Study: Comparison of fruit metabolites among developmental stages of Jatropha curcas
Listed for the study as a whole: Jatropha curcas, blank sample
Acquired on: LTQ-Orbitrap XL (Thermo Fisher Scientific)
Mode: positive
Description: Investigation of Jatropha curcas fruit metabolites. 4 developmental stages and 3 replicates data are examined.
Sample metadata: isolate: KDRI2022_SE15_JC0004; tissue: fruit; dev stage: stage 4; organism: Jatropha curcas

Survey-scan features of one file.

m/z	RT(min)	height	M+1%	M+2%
569.238	27.52	3.5e5	29	4
345.133	27.52	2.8e5	16	-
604.275	27.52	1.7e5	30	-
359.149	27.52	1.5e5	16	-
609.231	27.52	1.4e5	29	-
389.159	27.52	1.4e5	22	-
551.227	27.52	1.2e5	39	-
539.228	27.52	9.7e4	32	-
357.133	27.52	7.0e4	-	-
625.204	27.52	5.4e4	-	-
533.217	27.52	4.6e4	25	-
333.615	27.52	4.5e4	-	-
632.307	27.55	9.4e4	32	-
509.217	27.55	7.1e4	27	-
235.174	27.58	7.7e4	-	-
463.196	27.62	4.8e4	-	-
177.034	27.65	2.3e5	-	-
132.004	27.68	1.7e5	-	-
183.078	27.80	5.8e4	-	-
599.248	27.83	5.7e4	26	-
132.004	27.90	1.7e5	-	-
600.295	27.93	1.3e5	24	-
235.175	27.93	7.3e4	-	-
171.149	28.02	3.6e5	-	-
132.004	28.02	1.7e5	-	-
127.039	28.02	5.6e4	-	-
533.297	28.08	7.4e4	31	-
415.198	28.12	6.2e4	-	-
345.133	28.15	6.2e4	-	-
604.275	28.15	5.3e4	-	-
359.149	28.15	4.8e4	-	-
361.165	28.18	1.2e5	-	-
569.238	28.18	6.9e4	38	-
378.145	28.24	7.5e4	37	-
132.004	28.33	1.7e5	-	-
469.354	28.33	7.0e4	-	-
235.186	28.40	9.8e4	19	-
235.175	28.40	8.8e4	-	-
1118.723	28.43	1.4e5	-	-
345.060	28.46	1.1e5	17	-
676.151	28.46	5.3e4	-	-
235.175	28.71	8.5e4	-	-
828.299	28.71	7.5e4	49	-
615.244	28.74	4.9e4	26	-
794.314	28.90	1.3e5	41	17
585.233	28.90	1.1e5	32	-
535.271	28.93	5.1e4	-	-
415.198	29.02	7.0e4	-	-
177.034	29.09	1.8e5	-	-
130.008	29.09	1.3e5	-	-
600.294	29.12	8.6e4	25	-
167.013	29.15	7.6e4	-	-
171.034	29.15	4.6e4	-	-
539.227	29.18	4.7e4	26	-
282.021	29.21	4.4e4	-	-
132.004	29.24	1.5e5	-	-
235.189	29.30	7.2e4	-	-
199.180	29.30	5.5e4	-	-
177.034	29.34	1.7e5	-	-
132.004	29.34	1.5e5	-	-
230.175	29.43	6.4e4	-	-
1147.757	29.52	8.6e4	-	-
199.180	29.55	6.5e4	-	-
173.117	29.77	5.0e4	-	-
1146.754	29.81	1.1e5	-	-
387.144	29.81	6.3e4	21	-
1119.726	29.84	9.4e4	-	-
607.215	29.87	4.8e4	-	-
235.175	29.90	1.1e5	-	-
235.186	29.90	8.7e4	22	-
341.138	29.96	1.6e5	16	-
235.097	29.96	4.6e4	-	-
311.222	30.02	5.0e5	20	-
275.200	30.02	4.8e5	21	-
195.138	30.02	2.8e5	12	-
213.149	30.02	2.8e5	17	-
351.214	30.02	2.3e5	21	-
399.196	30.02	1.4e5	25	-
374.290	30.02	1.3e5	25	-
367.188	30.02	1.1e5	19	-
204.607	30.02	9.9e4	22	-
352.248	30.02	7.9e4	-	-
235.169	30.02	6.6e4	-	-
383.151	30.02	6.2e4	-	-
681.415	30.02	5.8e4	33	-
679.439	30.02	5.3e4	-	-
657.457	30.02	5.2e4	-	-
211.169	30.05	9.6e4	-	-
175.097	30.24	4.6e4	-	-
334.295	30.30	6.9e4	20	15
216.196	30.43	4.4e4	-	-
235.175	30.55	7.9e4	-	-
645.292	30.55	7.1e4	35	-
145.122	30.55	5.7e4	-	-
235.186	30.59	7.9e4	-	-
486.687	30.74	1.0e5	56	-
494.674	30.74	6.3e4	66	-
479.693	30.74	6.2e4	43	-
956.403	30.77	5.7e4	56	-
502.696	30.77	5.0e4	42	-
